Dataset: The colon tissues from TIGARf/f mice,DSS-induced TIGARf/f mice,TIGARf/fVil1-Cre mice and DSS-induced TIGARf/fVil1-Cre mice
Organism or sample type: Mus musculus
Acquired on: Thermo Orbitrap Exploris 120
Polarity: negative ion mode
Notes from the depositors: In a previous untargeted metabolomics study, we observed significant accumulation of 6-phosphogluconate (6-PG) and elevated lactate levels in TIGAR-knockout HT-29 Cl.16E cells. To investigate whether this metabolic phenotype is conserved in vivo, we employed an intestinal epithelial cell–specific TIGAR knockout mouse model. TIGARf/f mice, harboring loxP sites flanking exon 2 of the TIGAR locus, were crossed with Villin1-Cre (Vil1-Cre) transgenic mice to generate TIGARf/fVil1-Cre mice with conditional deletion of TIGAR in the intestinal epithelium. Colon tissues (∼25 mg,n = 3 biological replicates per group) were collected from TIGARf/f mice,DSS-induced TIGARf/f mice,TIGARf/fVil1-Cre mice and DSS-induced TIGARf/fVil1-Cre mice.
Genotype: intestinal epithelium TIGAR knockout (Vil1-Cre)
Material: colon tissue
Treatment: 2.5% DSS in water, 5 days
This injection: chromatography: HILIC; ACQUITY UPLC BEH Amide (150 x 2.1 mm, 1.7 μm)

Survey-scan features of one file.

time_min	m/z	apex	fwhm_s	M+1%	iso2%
5.80	793.0436	2.4e5	3	-	-
5.81	418.0001	4.5e5	2	-	-
5.81	580.9711	3.4e5	1	-	-
5.81	564.9972	2.1e5	1	-	-
5.81	206.0105	1.0e6	5	-	-
5.81	96.0203	3.4e5	1	-	-
5.82	116.0718	7.2e5	3	-	-
5.82	224.9590	2.1e5	2	-	-
5.82	169.8777	1.9e5	14	-	-
5.82	396.2176	1.7e5	23	-	-
5.82	409.3108	1.1e6	13	32	6
5.82	341.0832	3.1e5	6	12	-
5.82	167.8776	2.3e5	14	-	-
5.82	129.0385	2.2e5	1	-	-
5.83	156.9909	8.5e5	12	-	-
5.83	275.0320	3.5e5	2	-	-
5.83	83.0251	3.0e5	9	-	-
5.84	134.0473	1.2e6	12	7	-
5.84	210.0384	7.6e5	2	7	-
5.84	278.0881	3.0e5	3	-	-
5.84	279.0599	3.0e5	1	-	-
5.84	204.0779	2.9e5	7	11	-
5.84	221.0307	2.4e5	6	-	-
5.86	217.0030	1.4e6	14	8	-
5.86	87.0088	3.6e5	2	-	-
5.86	162.9399	1.9e5	11	-	-
5.87	143.9915	6.4e5	5	-	-
5.88	103.0401	2.6e5	3	-	-
5.89	119.9761	4.9e5	2	-	-
5.89	158.9391	2.5e5	14	-	-
5.89	335.0686	1.6e5	2	-	-
5.90	319.0946	8.3e5	2	10	4
5.90	322.0691	7.1e5	2	8	5
5.90	112.9858	6.2e5	5	3	-
5.90	87.0088	4.3e5	6	-	-
5.90	223.0824	1.8e5	2	-	-
5.91	384.9710	2.3e5	25	-	-
5.92	124.0074	5.1e5	10	-	-
5.94	127.0013	2.1e5	8	-	-
5.94	116.9725	2.0e5	10	-	-
